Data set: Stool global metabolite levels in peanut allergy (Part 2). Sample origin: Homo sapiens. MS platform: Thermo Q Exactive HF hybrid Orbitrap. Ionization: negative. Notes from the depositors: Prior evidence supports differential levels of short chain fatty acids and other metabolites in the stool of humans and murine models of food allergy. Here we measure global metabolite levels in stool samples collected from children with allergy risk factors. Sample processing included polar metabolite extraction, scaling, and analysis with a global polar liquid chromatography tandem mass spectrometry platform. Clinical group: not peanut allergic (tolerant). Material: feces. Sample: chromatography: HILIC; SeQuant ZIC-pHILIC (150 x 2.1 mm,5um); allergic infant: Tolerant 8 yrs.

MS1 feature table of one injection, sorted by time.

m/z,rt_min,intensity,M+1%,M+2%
416.8198,4.85,1.0e5,-,-
111.0191,4.85,6.7e4,-,-
235.1700,4.85,5.5e4,-,-
167.0345,4.85,4.9e4,-,-
153.0549,4.85,4.7e4,-,-
253.0827,4.85,4.6e4,-,-
270.0698,4.85,4.6e4,-,-
357.2141,4.85,4.4e4,-,-
159.0656,4.87,1.2e5,-,-
288.0876,4.87,1.1e5,-,-
121.0756,4.87,8.4e4,-,-
149.0462,4.87,8.4e4,-,-
242.6085,4.87,7.4e4,-,-
161.0447,4.87,7.1e4,-,-
257.0600,4.87,4.7e4,-,-
213.0406,4.87,4.6e4,-,-
315.1236,4.90,2.6e5,26,-
121.0288,4.90,1.8e5,-,-
171.1020,4.90,1.3e5,-,-
215.9751,4.90,1.3e5,-,-
126.0316,4.90,1.1e5,-,-
170.0818,4.90,1.0e5,-,-
165.0274,4.90,9.9e4,-,-
113.0233,4.90,7.6e4,-,-
269.0929,4.90,6.8e4,-,-
230.1391,4.90,6.6e4,-,-
92.0206,4.90,6.5e4,-,-
202.1082,4.90,5.0e4,-,-
95.9791,4.90,4.8e4,-,-
106.0402,4.92,2.2e5,-,-
166.0537,4.92,2.0e5,-,-
144.9747,4.92,1.6e5,-,-
229.0804,4.92,1.5e5,31,-
129.0550,4.92,1.4e5,-,-
83.0127,4.92,1.3e5,-,-
241.0717,4.92,1.0e5,-,-
185.0450,4.92,1.0e5,-,-
255.0507,4.92,9.7e4,-,-
215.0919,4.92,9.6e4,-,-
257.0662,4.92,8.5e4,-,-
83.0238,4.92,7.1e4,-,-
272.1614,4.92,7.1e4,-,-
123.9013,4.92,6.9e4,-,-
157.0497,4.92,6.7e4,-,-
124.7034,4.92,6.1e4,-,-
201.0767,4.92,5.7e4,-,-
285.0617,4.92,5.7e4,-,-
80.0107,4.92,5.6e4,-,-
125.3672,4.92,5.5e4,-,-
103.9978,4.92,5.1e4,-,-
298.6346,4.92,5.0e4,-,-
215.1284,4.92,4.5e4,-,-
80.9640,4.92,4.5e4,-,-
216.0913,4.94,1.3e5,-,-
115.0756,4.94,1.1e5,-,-
154.0866,4.94,8.6e4,-,-
187.0242,4.94,7.2e4,-,-
98.0237,4.94,4.9e4,-,-
285.1706,4.97,2.5e5,-,-
287.1495,4.97,7.1e4,-,-
181.0610,4.97,6.6e4,-,-
139.0391,4.97,6.5e4,-,-
234.6290,4.97,5.5e4,-,-
209.0565,4.97,5.0e4,-,-
605.2975,4.97,4.8e4,-,-
297.0979,4.97,4.7e4,-,-
99.0078,4.99,1.9e5,-,-
279.1347,4.99,1.7e5,-,-
135.0443,4.99,1.1e5,-,-
208.0611,4.99,6.2e4,-,-
262.0704,4.99,4.9e4,-,-
363.1084,5.02,2.5e5,26,-
151.0504,5.02,2.0e5,-,-
213.1239,5.02,1.6e5,-,-
99.0075,5.02,1.4e5,-,-
189.0765,5.02,1.2e5,-,-
87.0347,5.02,1.1e5,-,-
171.0292,5.02,9.9e4,-,-
188.0921,5.02,9.9e4,-,-
201.0094,5.02,9.6e4,-,-
300.1353,5.02,9.5e4,-,-
183.0325,5.02,9.2e4,-,-
174.0223,5.02,8.6e4,-,-
168.0291,5.02,8.3e4,-,-
91.0389,5.02,8.1e4,-,-
218.0368,5.02,7.0e4,-,-
218.0485,5.02,6.9e4,-,-
278.0336,5.02,6.3e4,-,-
155.0343,5.02,6.1e4,-,-
111.0190,5.02,4.8e4,-,-
181.0501,5.04,1.9e5,-,-
138.0549,5.04,1.9e5,-,-
223.1082,5.04,1.6e5,-,-
126.0319,5.04,1.5e5,-,-
127.0391,5.04,1.4e5,-,-
176.0378,5.04,1.1e5,-,-
241.1440,5.04,1.0e5,-,-
145.0499,5.04,8.7e4,-,-
212.0923,5.04,7.5e4,-,-
280.1189,5.04,6.7e4,-,-
267.0988,5.04,6.5e4,-,-
256.1188,5.04,5.5e4,-,-
215.9770,5.06,1.1e5,-,-
245.0660,5.06,1.0e5,-,-
150.0966,5.08,2.2e5,-,-
172.0609,5.08,1.7e5,-,-
115.0756,5.08,1.1e5,-,-
183.1022,5.08,1.0e5,-,-
130.0867,5.08,8.5e4,-,-
154.0868,5.08,7.6e4,-,-
137.0579,5.08,6.4e4,-,-
77.7598,5.08,5.8e4,-,-
120.0676,5.08,5.8e4,-,-
205.1150,5.08,5.2e4,-,-
100.9845,5.10,2.7e5,-,-
171.0295,5.10,1.7e5,-,-
143.1070,5.10,1.5e5,-,-
157.0499,5.10,1.2e5,-,-
252.0873,5.10,8.5e4,-,-
96.9687,5.10,7.7e4,-,-
335.1137,5.10,7.6e4,-,-
301.1767,5.10,7.6e4,-,-
151.0392,5.10,7.1e4,-,-
101.0233,5.10,7.0e4,-,-
193.9944,5.12,2.6e5,-,-
271.0821,5.12,2.5e5,-,-
144.9748,5.12,1.6e5,-,-
220.0609,5.12,1.5e5,-,-
361.2228,5.12,1.4e5,-,-
230.1474,5.12,1.3e5,-,-
197.0448,5.12,1.3e5,-,-
146.0273,5.12,1.3e5,-,-
283.2640,5.12,1.1e5,-,-
239.0557,5.12,9.5e4,-,-
221.0928,5.12,8.1e4,-,-
169.0500,5.12,7.8e4,-,-
162.0966,5.12,7.5e4,-,-
209.0926,5.12,7.5e4,-,-
169.7702,5.12,7.4e4,-,-
106.0398,5.14,2.2e5,-,-
196.0690,5.14,2.2e5,-,-
197.0930,5.14,1.5e5,-,-
151.0506,5.14,1.5e5,-,-
88.0392,5.14,7.6e4,-,-
302.1453,5.14,7.3e4,-,-
106.0403,5.16,2.3e5,-,-
89.0504,5.16,8.9e4,-,-
249.0876,5.16,8.7e4,-,-
289.0931,5.16,8.5e4,-,-
137.0712,5.16,7.2e4,-,-
112.0393,5.16,6.2e4,-,-
261.0877,5.18,2.2e5,-,-
159.0656,5.18,1.9e5,-,-
279.1351,5.18,1.7e5,-,-
133.0498,5.18,1.3e5,-,-
213.0763,5.18,1.2e5,-,-
190.0172,5.18,1.2e5,-,-
270.0477,5.18,9.3e4,-,-
343.0937,5.18,8.2e4,-,-
147.0972,5.18,7.4e4,-,-
196.0609,5.21,3.1e5,-,-
150.0967,5.21,3.0e5,25,-
87.0733,5.21,2.3e5,-,-
219.0868,5.21,2.1e5,-,-
235.0720,5.21,2.1e5,-,-
302.1719,5.21,2.0e5,-,-
148.0685,5.21,2.0e5,-,-
131.0705,5.21,1.5e5,-,-
87.0352,5.21,1.4e5,-,-
345.0978,5.21,9.6e4,-,-
482.2875,5.21,9.5e4,-,-
169.0169,5.21,9.1e4,-,-
133.9905,5.21,9.1e4,-,-
223.0607,5.21,8.5e4,-,-
71.0127,5.21,7.3e4,-,-
111.0189,5.23,1.9e5,-,-
301.2019,5.23,1.8e5,-,-
185.0448,5.23,1.1e5,-,-
247.1548,5.23,1.0e5,-,-
201.0760,5.23,9.3e4,-,-
213.0400,5.23,8.5e4,-,-
99.0439,5.23,8.1e4,-,-
296.1137,5.23,8.0e4,-,-
258.1548,5.23,7.6e4,-,-
119.0164,5.26,3.3e5,-,-
171.0296,5.26,1.4e5,-,-
88.0327,5.26,1.4e5,-,-
468.2136,5.26,1.3e5,-,-
138.0186,5.26,1.1e5,-,-
146.0273,5.26,9.8e4,-,-
147.0981,5.26,8.2e4,-,-
171.0655,5.26,6.1e4,-,-
203.0555,5.28,1.7e5,-,-
126.0381,5.28,1.3e5,-,-
295.1395,5.28,8.1e4,-,-
181.0613,5.28,7.9e4,-,-
114.0551,5.30,2.7e5,-,-
255.2328,5.30,1.7e5,-,-
143.1070,5.30,1.7e5,-,-
121.0287,5.30,1.6e5,-,-
123.0264,5.30,1.5e5,-,-
251.0769,5.30,1.2e5,-,-
243.0871,5.30,1.2e5,-,-
243.1232,5.30,1.2e5,-,-
255.1599,5.30,1.1e5,-,-
178.0464,5.30,1.1e5,-,-
129.0549,5.30,1.1e5,-,-
201.1125,5.30,1.0e5,-,-
145.0498,5.30,9.6e4,-,-
164.5529,5.30,9.5e4,-,-
165.5594,5.30,9.1e4,-,-
515.2348,5.30,8.6e4,-,-
235.1701,5.30,7.9e4,-,-
77.8269,5.30,7.7e4,-,-
371.0773,5.30,7.5e4,-,-
77.7710,5.30,7.1e4,-,-
331.1183,5.32,3.4e5,28,-
253.1078,5.32,3.1e5,-,-
138.0552,5.32,3.0e5,-,-
233.6028,5.32,2.1e5,-,-
169.0984,5.32,1.8e5,-,-
217.1077,5.32,1.4e5,-,-
197.0924,5.32,1.3e5,-,-
187.0371,5.32,1.1e5,-,-
159.0657,5.32,1.1e5,-,-
271.1549,5.32,1.0e5,-,-
185.0640,5.35,2.0e5,-,-
172.6114,5.35,1.8e5,-,-
146.0603,5.35,1.6e5,-,-
223.0719,5.35,1.1e5,-,-
232.1380,5.38,2.3e5,-,-
144.9748,5.38,1.7e5,-,-
99.0442,5.38,1.1e5,-,-
89.0505,5.38,9.0e4,-,-
199.1700,5.38,8.1e4,-,-
129.0912,5.38,7.2e4,-,-
107.8806,5.38,6.3e4,-,-
164.9784,5.38,6.1e4,-,-
100.9846,5.40,2.5e5,-,-
133.9911,5.40,2.4e5,-,-
122.0478,5.40,2.0e5,-,-
211.0606,5.40,1.3e5,-,-
169.0500,5.40,9.2e4,-,-
109.0396,5.40,8.5e4,-,-
237.0878,5.40,6.9e4,-,-
519.3322,5.40,6.6e4,-,-
157.0863,5.40,6.5e4,-,-
298.1330,5.43,2.8e5,39,-
166.0538,5.43,2.1e5,-,-
169.0983,5.43,1.7e5,34,-
169.7705,5.43,1.6e5,-,-
130.0865,5.43,1.1e5,-,-
205.0705,5.43,1.1e5,-,-
230.1030,5.43,9.6e4,-,-
359.1248,5.43,9.6e4,-,-
319.1294,5.43,8.9e4,-,-
379.1606,5.43,8.9e4,-,-
261.1340,5.43,8.7e4,-,-
140.0709,5.43,8.5e4,-,-
239.0751,5.43,8.2e4,-,-
116.0707,5.43,8.1e4,-,-
258.1547,5.43,7.9e4,-,-
271.0572,5.43,7.4e4,-,-
224.1037,5.43,7.2e4,-,-
270.0982,5.43,6.2e4,-,-
90.9702,5.43,6.1e4,-,-
191.0999,5.43,5.8e4,-,-
107.8842,5.43,4.9e4,-,-
367.2120,5.46,2.6e5,28,-
138.0554,5.46,2.0e5,-,-
419.1346,5.46,1.9e5,-,-
189.0763,5.46,1.6e5,-,-
297.1555,5.46,1.6e5,-,-
212.0559,5.46,1.5e5,-,-
290.0630,5.46,1.5e5,-,-
177.0222,5.46,1.4e5,-,-
185.0565,5.46,1.2e5,-,-
167.0342,5.46,1.2e5,-,-
228.0332,5.46,1.1e5,-,-
332.1826,5.46,1.1e5,-,-
275.1037,5.46,1.1e5,-,-
175.0607,5.46,9.0e4,-,-
289.1656,5.46,8.7e4,-,-
245.0599,5.46,8.3e4,-,-
215.1033,5.46,7.8e4,-,-
123.9014,5.46,6.9e4,-,-
157.0500,5.46,6.8e4,-,-
267.1602,5.46,6.1e4,-,-
312.1089,5.46,6.1e4,-,-
233.1031,5.46,6.1e4,-,-
459.2111,5.46,5.8e4,-,-
272.0777,5.46,5.6e4,-,-
194.0819,5.46,5.3e4,-,-
333.1089,5.46,5.1e4,-,-
131.0705,5.48,1.5e5,-,-
251.1036,5.48,1.4e5,-,-
246.1344,5.48,1.3e5,-,-
214.1080,5.48,1.3e5,-,-
192.0678,5.48,1.1e5,-,-
112.0223,5.48,1.0e5,-,-
217.1075,5.48,1.0e5,-,-
281.2488,5.48,9.7e4,-,-
253.0716,5.48,8.5e4,-,-
377.1220,5.48,8.2e4,-,-
209.0815,5.48,7.6e4,-,-
184.1088,5.48,7.6e4,-,-
91.0385,5.48,7.3e4,-,-
236.0926,5.48,6.7e4,-,-
154.0142,5.48,6.2e4,-,-
170.0450,5.48,5.9e4,-,-
427.1947,5.48,5.4e4,-,-
180.0662,5.48,5.2e4,-,-
205.1149,5.48,4.9e4,-,-
203.0918,5.48,4.8e4,-,-
135.0445,5.50,1.0e5,-,-
369.1763,5.50,8.5e4,-,-
275.0968,5.50,6.9e4,-,-
175.0246,5.50,6.6e4,-,-
185.0674,5.50,5.9e4,-,-
287.1500,5.50,5.8e4,-,-
257.1030,5.50,5.8e4,-,-
101.0234,5.50,5.6e4,-,-
78.0337,5.50,5.0e4,-,-
361.1295,5.50,4.7e4,-,-
119.0165,5.50,4.5e4,-,-
243.6168,5.53,2.4e5,-,-
190.0975,5.53,2.3e5,-,-
122.0484,5.53,2.2e5,-,-
213.0877,5.53,1.3e5,-,-
121.0288,5.53,1.2e5,-,-
115.0754,5.53,1.1e5,-,-
130.0865,5.53,1.0e5,-,-
135.0730,5.53,8.1e4,-,-
144.0447,5.53,7.0e4,-,-
145.0500,5.53,6.6e4,-,-
299.0706,5.53,6.3e4,-,-
329.1829,5.53,6.1e4,-,-
245.1143,5.53,6.1e4,-,-
337.1504,5.53,5.4e4,-,-
160.0686,5.53,4.7e4,-,-
279.2327,5.53,4.6e4,-,-
177.1019,5.53,4.5e4,-,-
144.9749,5.55,1.7e5,-,-
195.0328,5.55,1.5e5,-,-
258.0477,5.55,1.3e5,-,-
126.9522,5.55,1.1e5,-,-
188.0346,5.55,9.7e4,-,-
115.0390,5.55,7.5e4,-,-
185.0085,5.55,6.6e4,-,-
254.1031,5.55,6.3e4,-,-
174.0843,5.55,6.3e4,-,-
241.1078,5.55,6.3e4,-,-
304.1301,5.55,6.2e4,-,-
281.0817,5.55,5.4e4,-,-
191.0476,5.55,5.2e4,-,-
171.1020,5.58,2.4e5,-,-
157.1228,5.58,1.4e5,-,-
272.1615,5.58,1.1e5,-,-
212.0323,5.58,1.1e5,-,-
381.1916,5.58,8.5e4,-,-
195.0769,5.58,8.4e4,-,-
145.0136,5.58,8.3e4,-,-
394.0921,5.58,8.0e4,-,-
186.0762,5.58,7.5e4,-,-
239.1031,5.58,6.3e4,-,-
221.0122,5.58,6.3e4,-,-
247.0822,5.58,6.2e4,-,-
169.0863,5.58,5.8e4,-,-
219.1306,5.58,5.6e4,-,-
99.0443,5.58,5.3e4,-,-
420.1385,5.58,5.2e4,-,-
145.7507,5.58,4.5e4,-,-
156.0660,5.60,3.3e5,-,-
154.0869,5.60,9.0e4,-,-
143.0762,5.60,6.5e4,-,-
124.0396,5.60,6.3e4,-,-
91.0390,5.60,5.4e4,-,-
98.0237,5.60,4.7e4,-,-
146.0605,5.62,2.9e5,-,-
174.0765,5.62,1.4e5,-,-
143.1071,5.62,1.1e5,-,-
220.1783,5.62,1.0e5,-,-
182.0816,5.62,8.2e4,-,-
143.0453,5.62,7.9e4,-,-
126.0381,5.62,7.4e4,-,-
131.0818,5.62,6.2e4,-,-
423.1276,5.62,5.6e4,-,-
103.9979,5.62,4.9e4,-,-
391.1119,5.64,3.2e5,16,-
190.0026,5.64,2.2e5,-,-
362.0775,5.64,2.2e5,-,-
93.0335,5.64,1.8e5,-,-
143.0343,5.64,8.6e4,-,-
254.1517,5.64,7.2e4,-,-
153.0662,5.64,7.1e4,-,-
114.9353,5.64,6.9e4,-,-
171.6036,5.64,6.4e4,-,-
239.1037,5.64,6.0e4,-,-
171.1384,5.64,6.0e4,-,-
269.1140,5.64,4.7e4,-,-
